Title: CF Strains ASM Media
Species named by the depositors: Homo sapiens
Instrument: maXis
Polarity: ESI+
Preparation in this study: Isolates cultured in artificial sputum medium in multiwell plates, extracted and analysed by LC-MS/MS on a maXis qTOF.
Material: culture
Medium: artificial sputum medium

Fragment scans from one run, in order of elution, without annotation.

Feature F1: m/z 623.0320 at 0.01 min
269.9344,181 / 288.9861,121 / 289.9425,369 / 331.9550,203 / 393.9721,159 / 413.9751,263 / 415.9752,141 / 416.9536,201 / 455.9907,146 / 475.9914,346 / 477.9874,547 / 478.0338,221 / 478.9991,126 / 498.0138,174 / 540.0063,999 / 541.0012,123 / 554.5447,123 / 558.0180,300 / 559.0353,148 / 597.2317,126 / 611.8157,128 / 623.0329,725

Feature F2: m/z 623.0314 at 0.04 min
125.9906,177 / 182.9731,135 / 233.0085,137 / 289.9424,104 / 331.9502,88 / 342.8308,125 / 349.9631,94 / 351.9618,137 / 353.9167,127 / 393.9702,225 / 415.9733,195 / 455.9966,209 / 474.8575,141 / 475.9991,149 / 477.9900,509 / 495.9890,102 / 540.0053,746 / 540.0732,141 / 541.0026,157 / 558.0178,303 / 559.0164,167 / 623.0297,999

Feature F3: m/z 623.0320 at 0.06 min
90.9049,150 / 129.9709,145 / 274.9292,132 / 289.9420,138 / 290.9228,125 / 294.9468,145 / 331.9502,309 / 333.9633,223 / 349.9738,216 / 415.9680,207 / 455.9900,331 / 456.0479,145 / 457.9824,145 / 458.9997,143 / 475.9872,245 / 476.9852,129 / 477.9940,297 / 478.9802,141 / 495.9952,159 / 540.0087,999 / 558.0068,359 / 623.0317,928

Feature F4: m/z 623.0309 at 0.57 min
101.9927,139 / 137.1097,139 / 159.0314,126 / 269.9392,99 / 289.9403,129 / 290.9286,133 / 331.9643,112 / 352.9551,118 / 370.2294,177 / 371.9798,99 / 415.9723,166 / 438.9224,124 / 455.9910,238 / 457.9736,154 / 458.9952,128 / 475.9950,244 / 477.9927,276 / 530.1536,126 / 540.0038,999 / 541.0023,158 / 558.0131,468 / 623.0364,975

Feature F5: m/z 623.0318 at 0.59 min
168.0087,112 / 204.9802,84 / 220.9167,109 / 269.9318,122 / 289.9541,81 / 291.9366,106 / 331.9447,90 / 353.9555,97 / 354.9352,103 / 394.9866,108 / 395.9610,81 / 413.9918,82 / 455.9905,351 / 457.9865,108 / 475.9961,212 / 476.0713,117 / 477.9855,291 / 482.3155,105 / 540.0045,999 / 558.0139,233 / 559.0142,122 / 623.0334,676

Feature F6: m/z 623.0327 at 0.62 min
122.9986,195 / 170.9666,162 / 191.0022,141 / 246.9190,259 / 247.9338,112 / 269.9259,132 / 289.9516,112 / 310.9312,108 / 374.0180,138 / 393.9725,231 / 413.9794,169 / 455.9786,200 / 456.9886,165 / 457.9860,116 / 475.9983,195 / 476.8695,151 / 477.9865,312 / 529.4490,206 / 540.0056,999 / 541.0054,266 / 558.0180,283 / 623.0350,900

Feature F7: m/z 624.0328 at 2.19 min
174.9954,25 / 267.9457,29 / 270.9214,25 / 288.9318,27 / 309.9527,43 / 329.9580,25 / 331.9467,35 / 393.9730,64 / 413.9716,55 / 415.9710,43 / 455.9917,41 / 475.9930,31 / 477.9867,84 / 479.0052,27 / 540.0054,209 / 540.0817,26 / 541.0081,39 / 558.0110,61 / 620.4698,25 / 622.0295,999 / 622.1566,36 / 624.0313,43

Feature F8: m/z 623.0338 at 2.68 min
86.0642,174 / 155.0830,169 / 208.9634,214 / 230.9919,179 / 241.9466,176 / 269.9309,272 / 277.1042,161 / 352.2621,191 / 373.9633,161 / 393.9678,272 / 435.9790,166 / 436.0164,174 / 454.9288,156 / 455.9882,491 / 457.9796,159 / 477.9901,499 / 482.2196,171 / 500.8877,171 / 529.0789,171 / 540.0067,999 / 541.0003,267 / 623.0317,899

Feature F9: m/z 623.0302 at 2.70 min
125.9861,151 / 229.9084,142 / 248.9315,144 / 305.0515,265 / 309.0921,142 / 351.9632,249 / 353.9565,189 / 367.0310,149 / 393.9707,265 / 413.9871,249 / 415.9720,235 / 453.2110,207 / 454.0683,142 / 455.9830,410 / 476.9128,158 / 477.9906,356 / 494.0331,140 / 540.0051,918 / 558.0120,205 / 582.0121,147 / 602.0303,182 / 623.0295,999

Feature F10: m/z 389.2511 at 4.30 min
123.1153,128 / 130.0864,137 / 137.0957,111 / 145.0564,150 / 149.0137,113 / 151.0130,113 / 165.0892,111 / 166.9774,111 / 184.1365,128 / 199.1055,120 / 206.9653,105 / 221.0053,130 / 230.0772,145 / 232.0958,135 / 244.1313,143 / 272.1463,143 / 312.9976,124 / 320.3481,109 / 335.1888,103 / 371.0674,113 / 387.2381,116 / 389.2498,999

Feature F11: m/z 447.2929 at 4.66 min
133.0620,118 / 147.0575,107 / 170.9769,125 / 171.1198,94 / 184.0932,146 / 190.9569,146 / 191.9621,79 / 204.0926,146 / 208.9661,94 / 213.0722,122 / 220.0930,135 / 224.9437,149 / 235.9577,133 / 244.9083,140 / 250.7979,118 / 292.1606,96 / 300.8959,101 / 302.9164,79 / 331.9973,118 / 336.7992,96 / 370.0189,92 / 447.2945,999

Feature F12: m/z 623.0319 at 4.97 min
207.0737,188 / 208.9601,196 / 216.8813,182 / 245.9388,179 / 288.9954,199 / 290.9248,182 / 311.9342,190 / 351.9630,210 / 353.2396,190 / 362.6717,185 / 372.0134,176 / 373.9696,196 / 393.9671,260 / 394.0029,182 / 394.9504,182 / 445.7279,232 / 455.9793,190 / 475.9864,207 / 477.9930,347 / 536.1289,185 / 540.0078,999 / 623.0307,851

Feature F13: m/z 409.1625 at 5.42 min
84.0804,110 / 105.0732,88 / 130.8858,72 / 135.0784,64 / 163.1438,73 / 164.9387,96 / 167.0773,83 / 177.1663,70 / 205.1933,65 / 206.9626,69 / 211.7543,96 / 237.1105,78 / 246.1514,89 / 254.8502,75 / 255.2692,94 / 283.0022,102 / 319.2393,59 / 321.0319,76 / 352.1726,69 / 363.9835,67 / 406.2262,75 / 409.1638,999

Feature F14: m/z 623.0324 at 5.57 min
106.0494,109 / 125.9907,121 / 166.9798,161 / 171.1435,157 / 191.9528,119 / 248.9255,137 / 268.9880,197 / 289.9462,123 / 291.9502,137 / 295.8078,135 / 333.9529,147 / 348.7825,121 / 393.9738,245 / 413.9778,235 / 452.7312,139 / 455.9824,209 / 457.9910,155 / 477.9898,145 / 540.0086,999 / 621.3272,121 / 621.4164,605 / 623.0349,931

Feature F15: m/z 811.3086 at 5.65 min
209.8409,27 / 337.8877,27 / 382.8076,27 / 387.1877,25 / 390.8536,26 / 409.1639,41 / 410.1300,28 / 410.1664,88 / 411.1854,32 / 419.1808,30 / 425.1368,999 / 425.2093,33 / 425.2740,32 / 426.1388,409 / 427.1370,140 / 428.1415,54 / 428.1987,26 / 435.1495,25 / 462.1013,32 / 525.1178,31 / 544.1039,27 / 787.9739,26

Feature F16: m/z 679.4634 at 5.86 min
117.0903,148 / 123.0493,145 / 131.0018,145 / 188.9036,134 / 188.9282,122 / 243.0238,120 / 249.1449,96 / 316.7295,103 / 367.1606,127 / 380.1284,96 / 432.9377,110 / 453.1975,108 / 454.0345,115 / 455.6922,145 / 475.1565,106 / 487.1647,101 / 530.7260,103 / 548.1682,103 / 582.9957,106 / 622.0253,185 / 677.2898,101 / 679.4595,999

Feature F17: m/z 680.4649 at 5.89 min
133.0597,397 / 152.9982,356 / 186.0377,275 / 208.9691,339 / 226.0218,374 / 275.1354,280 / 320.1846,275 / 423.1538,444 / 453.1918,514 / 457.2083,292 / 472.8281,316 / 498.8431,275 / 503.0074,316 / 516.6969,275 / 532.2841,280 / 533.9686,327 / 554.1135,286 / 581.0391,280 / 589.0349,304 / 643.2084,321 / 678.5112,333 / 680.4587,999

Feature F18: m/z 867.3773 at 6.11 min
119.0885,28 / 147.0674,27 / 175.0323,31 / 207.1400,28 / 311.9614,28 / 323.1619,25 / 394.3078,35 / 410.9921,26 / 437.1945,135 / 438.1935,62 / 449.2529,25 / 452.1437,25 / 453.1671,999 / 453.3370,29 / 454.1716,307 / 455.1696,124 / 456.1706,47 / 457.9828,25 / 489.1856,25 / 498.8526,27 / 605.5515,36 / 681.0568,27

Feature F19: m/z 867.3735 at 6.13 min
119.0820,25 / 177.0897,32 / 215.1115,30 / 405.1815,40 / 415.2143,28 / 418.6805,25 / 422.9785,27 / 437.2003,137 / 437.2421,37 / 438.1930,63 / 439.1977,28 / 439.6771,29 / 453.1681,999 / 453.8568,36 / 454.0471,25 / 454.1724,362 / 455.1702,94 / 456.1763,36 / 457.2089,48 / 459.7244,30 / 606.5441,25 / 777.0033,34

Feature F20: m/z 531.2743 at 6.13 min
90.8898,26 / 114.8854,29 / 118.0869,25 / 119.0868,233 / 120.0891,30 / 129.0526,27 / 133.0622,34 / 135.0784,30 / 136.0830,50 / 159.0767,29 / 168.0269,24 / 199.8133,25 / 201.1192,24 / 305.1179,31 / 357.0316,29 / 399.1342,26 / 436.2534,29 / 437.1936,999 / 438.1978,381 / 439.1998,158 / 440.1937,25 / 461.2643,32

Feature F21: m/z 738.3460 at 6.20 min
104.1116,87 / 115.0337,73 / 124.9997,62 / 151.0205,70 / 208.9664,72 / 254.9899,58 / 261.2429,70 / 294.1792,65 / 348.9681,77 / 383.8233,56 / 403.9099,73 / 415.0183,71 / 437.0507,64 / 437.1921,999 / 438.1979,229 / 439.1945,97 / 451.1844,60 / 556.9813,63 / 589.2910,62 / 601.5238,59 / 644.0118,59 / 734.5563,57

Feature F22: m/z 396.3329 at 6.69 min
93.0707,87 / 95.0874,80 / 177.0076,116 / 187.0859,135 / 193.1236,69 / 194.1304,76 / 195.1399,74 / 198.9908,71 / 203.0208,80 / 203.0520,74 / 224.9891,88 / 228.0677,80 / 255.0756,67 / 264.2686,83 / 267.0550,81 / 274.9741,76 / 296.2957,999 / 297.3038,74 / 303.1487,69 / 357.1516,100 / 357.2418,78 / 379.3129,78

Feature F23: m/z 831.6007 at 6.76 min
86.0606,111 / 99.0809,201 / 115.0559,111 / 115.0964,112 / 117.0929,286 / 145.0494,107 / 159.1418,133 / 175.1286,127 / 184.0729,999 / 185.0755,195 / 187.0857,107 / 220.9051,112 / 245.0798,107 / 283.0153,116 / 291.2284,118 / 308.3032,109 / 464.2875,133 / 475.2003,129 / 632.6307,118 / 662.8162,111 / 706.2695,116 / 756.8826,111

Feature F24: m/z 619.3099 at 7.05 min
82.9451,335 / 95.0874,362 / 100.9515,389 / 122.0064,481 / 146.0085,470 / 185.9429,389 / 248.9850,319 / 265.0932,346 / 268.9293,308 / 269.1347,330 / 333.0017,313 / 349.9719,319 / 352.9527,394 / 414.9101,362 / 415.9739,410 / 456.9876,281 / 457.3914,313 / 475.9874,626 / 477.9950,654 / 488.8644,313 / 540.0104,999 / 613.2371,340

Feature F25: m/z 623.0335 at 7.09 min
101.9888,228 / 105.9880,257 / 223.1205,245 / 269.9342,241 / 284.0197,241 / 287.9460,241 / 288.9926,265 / 330.0916,274 / 341.2998,448 / 356.2917,249 / 393.9726,838 / 394.9637,261 / 415.9721,269 / 455.9792,232 / 469.3121,232 / 475.9953,373 / 477.9819,348 / 540.0033,518 / 541.0104,265 / 552.8137,274 / 558.0204,323 / 623.0314,999

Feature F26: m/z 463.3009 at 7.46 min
95.0874,97 / 107.9658,125 / 125.0597,113 / 127.0370,163 / 137.0446,145 / 155.0755,113 / 164.9208,125 / 190.9638,131 / 230.1225,95 / 243.0517,127 / 277.2001,99 / 326.3103,109 / 331.1361,85 / 335.1925,107 / 337.1661,113 / 344.2346,165 / 403.1989,127 / 423.2561,105 / 426.2468,101 / 460.2738,85 / 461.2851,119 / 463.3051,999

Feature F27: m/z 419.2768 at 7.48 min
114.9214,124 / 146.9828,113 / 162.0790,165 / 171.0679,129 / 177.0682,154 / 183.0994,142 / 184.0752,136 / 185.0763,93 / 193.2090,158 / 196.0070,104 / 201.1668,151 / 210.9882,97 / 217.1598,113 / 241.0445,108 / 243.9294,131 / 264.2683,108 / 270.9441,115 / 321.1562,104 / 333.1683,160 / 334.1632,95 / 380.1902,99 / 419.2788,999

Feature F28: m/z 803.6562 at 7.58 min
125.0686,87 / 129.0186,85 / 133.0827,88 / 155.0112,90 / 176.9229,74 / 184.0732,999 / 185.0737,99 / 185.0927,85 / 302.9582,74 / 330.7817,80 / 481.3295,77 / 536.3600,80 / 552.1594,87 / 564.7534,88 / 597.4838,75 / 659.6415,120 / 660.6068,82 / 661.5881,88 / 664.8029,88 / 689.7001,82 / 782.5812,90 / 803.6650,115

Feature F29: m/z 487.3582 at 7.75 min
80.9459,116 / 149.0142,118 / 151.1474,123 / 158.0777,114 / 162.9736,104 / 204.0132,162 / 237.9958,118 / 264.2683,174 / 270.1333,97 / 321.2205,100 / 322.3008,100 / 349.9897,118 / 351.2553,109 / 357.2940,100 / 359.2656,102 / 441.3913,121 / 445.2502,102 / 449.2355,111 / 473.3599,125 / 485.2973,123 / 485.3849,104 / 487.3601,999

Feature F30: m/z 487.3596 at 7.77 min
109.9912,140 / 123.1155,150 / 134.0982,122 / 145.0540,134 / 154.9419,160 / 164.9284,109 / 166.0946,112 / 172.1356,117 / 184.0745,124 / 188.0740,114 / 197.0856,114 / 198.0104,124 / 219.1299,112 / 252.9749,127 / 256.1719,127 / 270.3229,193 / 316.1991,129 / 337.2045,129 / 382.7451,137 / 400.1789,107 / 485.3500,99 / 487.3614,999

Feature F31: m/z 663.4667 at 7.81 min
126.0554,82 / 184.0692,121 / 200.8655,76 / 211.1328,91 / 231.1340,92 / 242.2870,76 / 287.0798,76 / 311.1157,121 / 335.2582,89 / 343.0225,108 / 361.2430,112 / 368.2701,124 / 376.1395,78 / 411.3183,98 / 460.9908,80 / 497.2907,76 / 528.3066,116 / 563.3987,96 / 607.4766,94 / 626.5902,124 / 642.0046,92 / 663.4680,999

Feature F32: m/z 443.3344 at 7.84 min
107.0877,91 / 109.1029,113 / 123.1111,95 / 133.1010,89 / 166.0612,86 / 181.1358,127 / 182.0626,98 / 184.0717,105 / 184.1068,113 / 185.0764,123 / 283.2591,138 / 284.2650,88 / 284.2909,118 / 285.1395,127 / 300.2894,100 / 301.1581,93 / 340.3210,186 / 341.3198,105 / 379.2452,107 / 395.1564,98 / 403.2426,95 / 443.3340,999

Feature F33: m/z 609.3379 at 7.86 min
95.0892,122 / 104.1033,124 / 155.1080,118 / 176.0643,90 / 178.1357,126 / 184.0741,174 / 190.0553,95 / 220.1430,107 / 251.1535,120 / 264.2648,92 / 283.1622,92 / 303.1550,118 / 303.2276,90 / 311.2573,132 / 312.9058,97 / 343.2206,88 / 405.3125,126 / 414.8364,95 / 468.3902,99 / 590.4437,90 / 606.3735,103 / 609.3396,999

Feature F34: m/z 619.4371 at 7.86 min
137.9277,192 / 184.0761,540 / 196.0959,171 / 248.9187,202 / 265.2740,226 / 271.9231,189 / 285.0754,174 / 290.9249,251 / 336.9449,186 / 349.9643,171 / 351.9519,245 / 370.3475,171 / 391.9578,168 / 393.9727,245 / 411.9872,208 / 415.9653,273 / 477.9853,571 / 540.0032,410 / 558.0077,366 / 574.3638,177 / 603.0104,171 / 619.4356,999

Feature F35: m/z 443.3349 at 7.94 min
85.1116,98 / 102.0953,108 / 153.1285,100 / 184.0745,113 / 188.9965,110 / 191.1204,123 / 200.8569,92 / 200.8822,98 / 203.1283,146 / 249.1480,98 / 268.1896,92 / 293.0380,90 / 324.1915,90 / 338.3077,106 / 343.2174,100 / 361.2994,125 / 387.1717,106 / 407.3125,90 / 425.2869,104 / 427.0432,86 / 440.3979,96 / 443.3326,999

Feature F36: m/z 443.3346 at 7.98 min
87.9145,55 / 134.0614,86 / 139.0789,57 / 152.0555,67 / 161.1062,49 / 172.0574,64 / 202.1097,45 / 221.8691,42 / 251.1918,48 / 283.2630,42 / 284.2675,117 / 291.1559,47 / 300.3068,48 / 311.1506,49 / 313.0083,46 / 341.2354,78 / 356.2091,39 / 381.2571,42 / 383.2314,40 / 417.2495,45 / 420.2108,48 / 443.3349,999

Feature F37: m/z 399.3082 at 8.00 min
83.0537,97 / 125.0019,94 / 135.1130,82 / 144.1051,53 / 163.0067,120 / 184.0711,199 / 224.1073,89 / 256.0097,92 / 264.2669,160 / 266.9833,74 / 268.1897,63 / 272.0087,59 / 273.9859,94 / 311.2979,112 / 312.9028,49 / 334.6541,44 / 343.2138,66 / 361.1748,59 / 399.3073,999

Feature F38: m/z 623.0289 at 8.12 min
123.1179,466 / 126.0532,355 / 184.0855,327 / 198.8647,333 / 217.1308,327 / 267.2760,333 / 270.3199,327 / 331.9471,544 / 352.9865,383 / 371.9683,366 / 391.1760,333 / 397.9635,400 / 415.9863,588 / 439.4085,361 / 455.9852,522 / 477.9960,999 / 503.7349,572 / 540.0073,949 / 540.0959,344 / 541.9824,344 / 558.0183,660 / 623.0351,899

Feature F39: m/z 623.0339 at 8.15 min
123.1331,357 / 136.1709,290 / 149.0457,357 / 190.0035,321 / 243.9605,280 / 244.9270,301 / 264.2683,301 / 309.9524,306 / 331.9539,290 / 365.3497,321 / 413.9864,336 / 415.9720,433 / 419.4042,336 / 476.0190,397 / 478.9901,280 / 484.4131,290 / 496.0204,285 / 540.0040,550 / 540.0735,306 / 540.9964,397 / 558.0214,856 / 623.0290,999

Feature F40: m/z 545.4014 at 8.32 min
86.0955,115 / 146.0300,115 / 160.0784,120 / 185.0331,153 / 195.0064,91 / 200.8624,107 / 211.0922,149 / 230.1918,100 / 251.0498,111 / 260.1610,95 / 263.0159,98 / 291.1388,127 / 319.1076,102 / 321.0316,93 / 341.3123,118 / 401.1655,98 / 416.2713,87 / 444.2314,98 / 487.2610,153 / 507.1888,93 / 511.4775,93 / 545.4019,999

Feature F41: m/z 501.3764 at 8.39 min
99.0907,115 / 100.0229,160 / 123.1177,115 / 124.1144,111 / 124.9974,138 / 136.0529,123 / 138.1334,134 / 175.1584,156 / 184.0771,109 / 198.0411,101 / 213.0317,76 / 219.9634,76 / 238.0694,105 / 238.1552,82 / 264.2651,187 / 298.1987,74 / 305.1903,60 / 390.6606,78 / 420.3206,92 / 501.3752,999

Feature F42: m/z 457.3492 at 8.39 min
132.0778,90 / 134.0820,145 / 144.0788,134 / 152.1412,83 / 153.0621,116 / 168.0805,114 / 176.1437,140 / 184.0771,151 / 187.2271,134 / 190.0254,112 / 200.2010,147 / 209.1214,156 / 305.2112,131 / 327.3020,118 / 338.3405,118 / 348.1434,92 / 351.2217,83 / 380.3337,120 / 393.3447,138 / 397.2059,105 / 444.3949,112 / 457.3472,999

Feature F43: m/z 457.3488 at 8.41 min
104.9997,78 / 125.0329,71 / 144.0954,59 / 168.0923,75 / 181.9579,59 / 184.0708,74 / 202.1124,75 / 226.9610,62 / 237.0735,72 / 244.8771,68 / 256.9550,94 / 261.1301,78 / 267.0123,61 / 305.2006,92 / 382.3477,72 / 397.9667,71 / 401.2848,65 / 420.3571,88 / 437.3203,64 / 441.3159,72 / 454.3816,67 / 457.3469,999

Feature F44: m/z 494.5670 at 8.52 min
89.0608,115 / 139.1071,136 / 164.1126,108 / 184.0746,112 / 185.0684,138 / 196.1186,108 / 203.1398,119 / 258.1006,164 / 258.8228,126 / 265.0156,112 / 270.2871,103 / 277.2102,110 / 313.2793,133 / 325.0908,145 / 333.2776,236 / 347.1324,129 / 363.1619,122 / 379.2301,119 / 381.0128,164 / 381.3233,105 / 393.3057,152 / 494.5631,999

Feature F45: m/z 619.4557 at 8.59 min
117.0931,258 / 137.0539,206 / 168.0345,251 / 184.0715,363 / 194.1055,210 / 233.1754,206 / 264.2639,808 / 282.2818,288 / 292.9225,243 / 353.9880,202 / 395.9673,210 / 415.9785,236 / 435.9917,284 / 473.2522,206 / 477.3625,322 / 477.9930,614 / 489.2953,232 / 490.2851,258 / 540.0005,999 / 541.0329,232 / 558.6621,225 / 602.1529,423

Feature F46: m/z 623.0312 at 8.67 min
125.0019,294 / 135.1129,284 / 264.2678,457 / 265.2614,304 / 268.0855,299 / 291.1694,294 / 291.9433,294 / 331.9501,279 / 351.9598,416 / 393.2541,315 / 414.0093,365 / 439.4106,315 / 455.9826,360 / 475.9909,446 / 477.9809,624 / 478.9989,360 / 540.0001,817 / 558.0173,360 / 605.5914,320 / 619.3757,304 / 620.3110,289 / 623.0316,999

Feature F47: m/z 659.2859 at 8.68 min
66.0323,105 / 159.0690,101 / 173.0575,85 / 184.0795,113 / 239.0059,111 / 264.2620,77 / 349.9304,113 / 383.1459,87 / 495.2652,196 / 498.2929,89 / 525.1859,121 / 541.9543,95 / 545.3981,105 / 551.3331,153 / 563.5826,97 / 583.2532,89 / 583.3129,75 / 584.2350,77 / 605.9781,151 / 607.4421,77 / 657.4460,125 / 659.2827,999

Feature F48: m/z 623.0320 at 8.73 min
117.0903,205 / 161.0760,194 / 248.9192,162 / 264.2678,259 / 264.3005,178 / 282.2827,240 / 309.2846,178 / 329.9588,277 / 373.9836,180 / 393.9742,267 / 409.9849,162 / 415.9741,221 / 416.9629,186 / 455.9803,234 / 475.9958,234 / 477.9948,299 / 540.0083,423 / 558.0189,183 / 570.1802,202 / 620.3652,237 / 621.3008,296 / 623.0343,999

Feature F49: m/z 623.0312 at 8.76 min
80.9513,217 / 99.9733,224 / 99.9991,309 / 105.0691,252 / 163.0728,217 / 237.1351,231 / 252.2657,213 / 258.8964,231 / 264.2705,562 / 266.2856,217 / 330.9519,217 / 373.9648,213 / 413.9707,306 / 458.0422,228 / 477.9916,249 / 535.2054,281 / 540.0097,999 / 558.0180,231 / 619.3773,263 / 621.3136,352 / 621.4095,338 / 623.0308,530

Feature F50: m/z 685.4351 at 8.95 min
102.9829,79 / 139.1165,60 / 184.0728,384 / 242.2771,79 / 251.1793,76 / 256.1498,60 / 294.2747,85 / 423.3791,64 / 470.3248,62 / 483.4603,76 / 496.2363,70 / 498.3552,87 / 527.2106,64 / 552.3559,73 / 569.3405,76 / 608.3932,79 / 627.3966,65 / 643.4156,73 / 644.1823,72 / 663.2767,85 / 683.8867,91 / 685.4381,999

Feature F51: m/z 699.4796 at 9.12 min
80.9461,126 / 86.0976,172 / 115.0773,121 / 157.0974,126 / 164.0085,119 / 175.1317,145 / 179.1805,126 / 184.0742,999 / 210.0514,128 / 215.1413,197 / 245.2264,109 / 350.2397,113 / 371.1105,105 / 381.3083,136 / 426.2764,124 / 429.2859,105 / 461.2818,119 / 523.2525,115 / 561.5285,121 / 621.4368,109 / 672.4217,132 / 699.4816,157

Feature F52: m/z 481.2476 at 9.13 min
97.1044,126 / 116.0732,102 / 121.1037,106 / 129.1069,100 / 163.0171,124 / 185.1147,156 / 196.8712,120 / 199.1341,118 / 200.2099,100 / 213.1279,130 / 235.0614,116 / 237.1048,110 / 249.1360,116 / 258.2766,102 / 265.1810,102 / 266.1984,110 / 275.0791,126 / 280.1540,99 / 289.1722,110 / 299.1992,128 / 425.1756,141 / 481.2514,999

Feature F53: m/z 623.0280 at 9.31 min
125.9907,278 / 144.0765,208 / 184.0716,265 / 252.2713,397 / 264.2680,999 / 265.2734,528 / 282.2783,203 / 305.6665,183 / 311.9528,255 / 333.9419,186 / 393.9707,270 / 415.9683,255 / 416.9573,230 / 455.9941,367 / 457.9910,201 / 458.0888,188 / 477.9870,211 / 540.0047,627 / 558.0139,409 / 559.0261,253 / 621.4139,198 / 623.0320,789

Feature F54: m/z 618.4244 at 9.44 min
75.9775,672 / 87.0449,451 / 137.0981,442 / 175.1374,999 / 184.0772,528 / 233.1754,855 / 242.2930,442 / 264.2674,884 / 281.8862,567 / 313.1560,557 / 319.2143,519 / 357.1401,519 / 431.2353,720 / 484.3564,624 / 550.7963,567 / 560.9616,471 / 575.6039,442 / 600.3880,461 / 604.5988,547 / 615.4968,538 / 615.5866,960 / 616.6431,471

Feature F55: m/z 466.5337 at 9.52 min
96.0473,74 / 121.1040,76 / 147.0069,87 / 162.1297,59 / 164.1481,76 / 175.8457,67 / 184.0745,78 / 212.2409,63 / 222.0408,60 / 236.0952,92 / 240.0764,79 / 240.2335,56 / 290.0038,60 / 291.0914,59 / 293.1333,62 / 375.9503,66 / 395.2869,60 / 409.2122,59 / 423.4196,84 / 425.3197,59 / 440.8528,76 / 466.5331,999

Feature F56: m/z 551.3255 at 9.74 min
177.1189,43 / 197.2227,55 / 240.9678,42 / 264.2747,71 / 265.2701,90 / 278.2871,52 / 282.2832,76 / 311.1195,44 / 329.2871,40 / 367.2184,39 / 370.2912,46 / 372.2446,52 / 378.3328,42 / 402.2979,47 / 411.3864,40 / 446.4598,61 / 492.3697,54 / 497.3888,41 / 533.4644,42 / 549.3845,43 / 549.6174,47 / 551.3259,999

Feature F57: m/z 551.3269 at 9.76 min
97.0984,95 / 108.0961,77 / 117.9654,72 / 142.9408,77 / 143.0858,72 / 176.0859,65 / 236.0559,90 / 239.2367,90 / 256.2645,74 / 264.2702,191 / 265.2701,78 / 278.2851,73 / 280.8796,74 / 314.9883,84 / 325.1626,64 / 391.2783,82 / 410.3758,68 / 515.3069,71 / 534.5437,77 / 548.6144,91 / 549.3098,72 / 551.3237,999

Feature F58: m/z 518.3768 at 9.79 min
125.0800,126 / 126.1047,141 / 149.0229,172 / 155.0115,157 / 165.0896,122 / 183.0676,128 / 249.0635,139 / 270.3291,134 / 285.1670,122 / 305.1312,567 / 306.1347,172 / 328.9051,187 / 334.2768,118 / 361.1925,999 / 362.1963,306 / 373.3157,164 / 417.2562,264 / 417.3087,126 / 418.2526,128 / 515.3514,233 / 515.4066,147 / 516.3575,139

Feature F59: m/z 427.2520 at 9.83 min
164.9857,988 / 165.0109,123 / 166.9844,139 / 179.0018,999 / 180.0047,312 / 180.9806,505 / 194.9974,785 / 195.9985,158 / 196.9731,163 / 197.0121,298 / 198.0101,115 / 198.9915,348 / 200.9873,117 / 210.9897,344 / 213.0067,474 / 214.9873,384 / 229.0020,257 / 247.0642,389 / 248.0618,101 / 263.0596,143 / 265.0727,238 / 427.2473,178

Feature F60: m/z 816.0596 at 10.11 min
116.1501,78 / 175.1318,111 / 184.0739,999 / 185.0789,84 / 186.1256,202 / 200.1223,141 / 215.1452,93 / 216.1475,81 / 235.8418,78 / 244.1654,84 / 313.1947,71 / 616.5972,137 / 634.6160,276 / 635.6111,220 / 636.6179,107 / 675.6262,79 / 796.6644,85 / 797.6702,95 / 812.6196,77 / 813.6923,151 / 814.5270,192 / 816.0692,114

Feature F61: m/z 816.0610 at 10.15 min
117.0905,279 / 175.1348,234 / 184.0746,999 / 185.0768,112 / 186.1255,172 / 215.1407,222 / 233.1774,128 / 244.1664,241 / 264.2675,270 / 273.1805,96 / 487.3207,100 / 604.5923,164 / 617.5948,153 / 634.6143,399 / 635.6251,146 / 735.4673,94 / 796.6612,347 / 797.6601,158 / 813.5402,126 / 813.5794,177 / 813.6874,158 / 816.0723,146

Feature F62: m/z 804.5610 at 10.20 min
115.0753,150 / 117.0904,369 / 133.0895,148 / 184.0753,999 / 186.1264,588 / 214.1385,161 / 215.1398,309 / 233.1769,351 / 234.1779,145 / 244.1599,152 / 245.1822,164 / 255.1535,321 / 264.1811,152 / 273.6964,152 / 284.0003,397 / 291.2145,395 / 328.7529,168 / 505.3372,182 / 620.6081,148 / 662.6569,152 / 689.6476,150 / 804.5596,362

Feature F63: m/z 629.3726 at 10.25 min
115.0770,102 / 167.0668,127 / 207.0996,83 / 209.0724,87 / 258.1896,88 / 289.1680,80 / 289.7531,109 / 311.3011,76 / 313.2718,90 / 338.3367,73 / 355.2077,110 / 411.3863,83 / 434.3820,82 / 446.9840,87 / 503.4306,92 / 548.6146,110 / 610.7677,78 / 612.4490,88 / 627.3359,102 / 627.4803,85 / 627.6121,92 / 629.3690,999
